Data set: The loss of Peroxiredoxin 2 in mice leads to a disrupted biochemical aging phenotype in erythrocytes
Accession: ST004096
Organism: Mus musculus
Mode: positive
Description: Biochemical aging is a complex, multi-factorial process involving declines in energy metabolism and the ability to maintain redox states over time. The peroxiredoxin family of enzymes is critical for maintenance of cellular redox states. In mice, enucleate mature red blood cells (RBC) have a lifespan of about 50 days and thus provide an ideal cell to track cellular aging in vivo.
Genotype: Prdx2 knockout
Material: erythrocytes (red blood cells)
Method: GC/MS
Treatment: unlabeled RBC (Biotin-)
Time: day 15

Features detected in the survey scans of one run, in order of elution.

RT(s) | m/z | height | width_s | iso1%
992 | 204.4 | 8.9e4 | 4 | -
992 | 103.1 | 7.7e4 | 5 | -
992 | 135.1 | 1.3e5 | 3 | -
992 | 239.1 | 6.4e4 | 2 | -
993 | 195.2 | 6.9e4 | 3 | -
993 | 181.2 | 6.8e4 | 2 | -
993 | 148.1 | 1.8e5 | 3 | -
993 | 311.1 | 7.2e4 | 3 | -
993 | 189.2 | 6.7e4 | 3 | -
993 | 326.7 | 1.7e5 | 3 | -
993 | 387.3 | 6.8e4 | 1 | 14
994 | 328.1 | 8.4e4 | 4 | -
994 | 119.1 | 8.3e4 | 1 | -
994 | 146.1 | 9.5e4 | 4 | -
994 | 503.2 | 7.7e4 | 1 | -
994 | 324.5 | 6.6e4 | 1 | -
994 | 280.4 | 1.7e5 | 2 | -
994 | 131.1 | 6.9e4 | 3 | -
995 | 204.7 | 7.9e4 | 3 | -
995 | 340.6 | 2.3e5 | 2 | -
995 | 239.1 | 7.6e4 | 1 | -
996 | 194.1 | 1.0e5 | 3 | -
996 | 344.0 | 6.7e4 | 3 | -
996 | 340.1 | 1.3e5 | 4 | -
996 | 328.1 | 9.6e4 | 2 | -
996 | 134.1 | 6.4e4 | 5 | -
997 | 148.1 | 1.3e5 | 12 | -
997 | 268.0 | 8.7e4 | 1 | -
997 | 131.3 | 7.8e4 | 1 | -
997 | 339.5 | 7.4e4 | 1 | -
997 | 280.3 | 1.6e5 | 1 | -
997 | 179.2 | 9.1e4 | 2 | -
997 | 325.0 | 2.0e5 | 2 | -
997 | 195.0 | 8.1e4 | 2 | -
998 | 192.5 | 1.5e5 | 2 | -
998 | 96.7 | 1.1e5 | 3 | -
998 | 253.0 | 7.8e4 | 4 | -
998 | 401.1 | 7.4e4 | 1 | -
998 | 266.9 | 1.5e5 | 2 | -
998 | 77.1 | 6.9e4 | 4 | -
998 | 131.0 | 8.6e4 | 1 | -
999 | 102.8 | 7.1e4 | 1 | -
999 | 210.1 | 9.9e4 | 4 | -
999 | 71.2 | 7.9e4 | 4 | -
999 | 401.3 | 6.7e4 | 1 | -
999 | 250.6 | 6.7e4 | 1 | -
1000 | 72.1 | 1.6e5 | 5 | -
1000 | 117.0 | 9.5e4 | 1 | -
1000 | 354.4 | 7.1e4 | 2 | -
1000 | 135.1 | 1.3e5 | 7 | -
1000 | 205.2 | 1.8e5 | 9 | -
1001 | 96.3 | 2.3e5 | 1 | -
1001 | 134.0 | 8.7e4 | 1 | -
1001 | 189.5 | 6.6e4 | 1 | -
1001 | 343.1 | 1.3e5 | 10 | -
1001 | 431.2 | 7.2e4 | 3 | -
1002 | 119.1 | 1.1e5 | 3 | -
1002 | 179.1 | 9.4e4 | 2 | -
1002 | 194.1 | 8.3e4 | 4 | -
1002 | 71.1 | 7.1e4 | 2 | -
1003 | 163.2 | 1.1e5 | 2 | -
1003 | 268.2 | 1.0e5 | 3 | -
1003 | 220.3 | 7.9e4 | 2 | -
1003 | 204.1 | 6.7e4 | 3 | -
1003 | 269.1 | 6.3e4 | 4 | -
1003 | 280.2 | 1.3e5 | 3 | -
1003 | 117.1 | 1.0e5 | 3 | -
1003 | 176.7 | 6.8e4 | 3 | -
1003 | 328.0 | 6.5e4 | 3 | -
1004 | 295.0 | 6.6e4 | 1 | -
1004 | 114.8 | 6.6e4 | 4 | -
1004 | 250.1 | 8.0e4 | 2 | -
1004 | 146.0 | 8.8e4 | 4 | -
1004 | 265.4 | 8.7e4 | 2 | -
1005 | 277.3 | 7.5e4 | 2 | -
1005 | 325.0 | 2.0e5 | 7 | 34
1005 | 222.2 | 8.4e4 | 3 | -
1005 | 223.2 | 8.3e4 | 3 | -
1005 | 219.2 | 8.8e4 | 2 | -
1005 | 77.0 | 8.6e4 | 1 | -
1006 | 194.2 | 7.6e4 | 2 | -
1006 | 205.3 | 1.6e5 | 9 | -
1006 | 195.2 | 7.2e4 | 3 | -
1006 | 91.0 | 7.2e4 | 2 | -
1007 | 72.1 | 1.3e5 | 3 | -
1007 | 249.1 | 1.1e5 | 6 | -
1007 | 266.2 | 6.4e4 | 1 | -
1007 | 219.0 | 9.5e4 | 2 | -
1007 | 176.4 | 7.6e4 | 1 | -
1007 | 179.2 | 7.4e4 | 3 | -
1007 | 324.4 | 6.8e4 | 3 | -
1007 | 197.2 | 8.5e4 | 3 | -
1007 | 149.3 | 6.3e4 | 1 | -
1008 | 221.3 | 1.5e5 | 3 | -
1008 | 399.1 | 7.3e4 | 4 | -
1008 | 340.4 | 1.7e5 | 3 | -
1008 | 431.0 | 6.3e4 | 1 | -
1009 | 72.3 | 2.2e5 | 1 | -
1009 | 205.6 | 1.8e5 | 2 | -
1009 | 203.2 | 7.4e4 | 1 | -
1009 | 115.2 | 6.5e4 | 4 | -
1009 | 204.5 | 1.0e5 | 1 | -
1009 | 145.1 | 8.1e4 | 1 | -
1009 | 344.2 | 7.9e4 | 4 | -
1010 | 177.1 | 1.3e5 | 3 | -
1010 | 415.1 | 9.9e4 | 3 | -
1010 | 103.1 | 6.3e4 | 2 | -
1010 | 203.9 | 7.9e4 | 2 | -
1010 | 328.8 | 6.9e4 | 2 | -
1010 | 279.7 | 1.1e5 | 5 | -
1010 | 503.2 | 9.0e4 | 2 | -
1011 | 88.9 | 7.5e4 | 1 | -
1011 | 339.7 | 6.7e4 | 2 | -
1011 | 135.2 | 1.0e5 | 2 | -
1011 | 219.1 | 7.3e4 | 1 | -
1011 | 264.7 | 6.3e4 | 1 | -
1011 | 163.0 | 8.4e4 | 2 | -
1012 | 326.2 | 1.3e5 | 1 | -
1012 | 131.2 | 7.2e4 | 5 | -
1012 | 293.2 | 6.6e4 | 1 | -
1012 | 132.3 | 1.0e5 | 5 | -
1012 | 268.0 | 8.7e4 | 4 | -
1013 | 145.0 | 7.4e4 | 1 | -
1013 | 195.3 | 6.4e4 | 3 | -
1013 | 96.8 | 7.2e4 | 4 | -
1013 | 203.2 | 6.8e4 | 2 | -
1013 | 204.8 | 1.4e5 | 1 | -
1013 | 356.3 | 9.3e4 | 2 | -
1013 | 340.1 | 9.1e4 | 2 | -
1013 | 269.2 | 7.4e4 | 2 | -
1013 | 162.4 | 6.6e4 | 1 | -
1014 | 431.1 | 7.8e4 | 2 | -
1014 | 71.2 | 6.6e4 | 11 | -
1014 | 210.1 | 8.9e4 | 3 | -
1014 | 59.1 | 8.3e4 | 3 | -
1014 | 251.0 | 1.2e5 | 2 | -
1014 | 146.2 | 1.0e5 | 3 | -
1014 | 401.1 | 8.9e4 | 3 | -
1014 | 132.0 | 7.5e4 | 2 | -
1014 | 417.1 | 6.4e4 | 1 | -
1014 | 190.2 | 8.0e4 | 3 | -
1014 | 265.8 | 7.3e4 | 2 | -
1014 | 103.1 | 6.6e4 | 5 | -
1015 | 119.1 | 1.3e5 | 1 | -
1015 | 326.4 | 1.0e5 | 2 | -
1015 | 121.0 | 6.5e4 | 2 | -
1016 | 117.5 | 6.9e4 | 1 | -
1016 | 277.8 | 6.3e4 | 2 | -
1016 | 325.0 | 2.0e5 | 3 | -
1016 | 222.2 | 6.8e4 | 3 | -
1016 | 269.1 | 9.3e4 | 1 | -
1016 | 266.2 | 7.9e4 | 3 | -
1016 | 134.2 | 6.8e4 | 2 | -
1016 | 219.2 | 7.5e4 | 2 | -
1016 | 77.1 | 7.0e4 | 2 | -
1016 | 162.2 | 6.7e4 | 2 | -
1017 | 165.1 | 6.8e4 | 1 | -
1017 | 285.3 | 6.7e4 | 1 | -
1017 | 192.1 | 1.5e5 | 2 | -
1017 | 87.1 | 9.4e4 | 2 | -
1017 | 354.7 | 8.1e4 | 2 | -
1017 | 189.3 | 7.1e4 | 1 | -
1018 | 340.3 | 1.1e5 | 4 | -
1018 | 268.1 | 7.4e4 | 5 | -
1018 | 355.3 | 1.6e5 | 3 | -
1018 | 249.0 | 9.3e4 | 3 | -
1018 | 329.0 | 6.6e4 | 1 | -
1018 | 280.5 | 2.9e5 | 2 | -
1018 | 96.5 | 1.8e5 | 1 | -
1018 | 415.2 | 9.1e4 | 2 | -
1018 | 279.8 | 9.0e4 | 2 | -
1018 | 204.9 | 1.5e5 | 3 | -
1019 | 205.3 | 2.0e5 | 8 | -
1019 | 284.1 | 6.5e4 | 2 | -
1019 | 68.8 | 7.2e4 | 1 | -
1019 | 430.2 | 1.1e5 | 2 | -
1019 | 328.0 | 8.6e4 | 2 | -
1019 | 399.1 | 7.6e4 | 3 | -
1020 | 195.1 | 9.2e4 | 3 | -
1020 | 179.1 | 6.8e4 | 6 | -
1020 | 72.1 | 2.3e5 | 1 | -
1020 | 115.0 | 7.6e4 | 3 | -
1021 | 249.2 | 1.6e5 | 1 | -
1021 | 190.3 | 8.3e4 | 2 | -
1021 | 134.1 | 6.6e4 | 4 | -
1021 | 204.5 | 8.6e4 | 2 | -
1021 | 250.9 | 8.5e4 | 2 | -
1021 | 57.2 | 7.4e4 | 1 | -
1021 | 266.1 | 7.4e4 | 2 | -
1021 | 148.1 | 1.4e5 | 8 | -
1021 | 253.1 | 1.2e5 | 2 | -
1021 | 220.3 | 9.0e4 | 1 | -
1022 | 326.8 | 1.3e5 | 1 | -
1022 | 116.9 | 9.8e4 | 2 | -
1022 | 195.1 | 9.1e4 | 2 | -
1022 | 265.6 | 7.1e4 | 2 | -
1022 | 102.8 | 6.3e4 | 2 | -
1022 | 221.2 | 2.1e5 | 9 | -
1022 | 204.0 | 6.5e4 | 3 | -
1022 | 209.9 | 6.4e4 | 4 | -
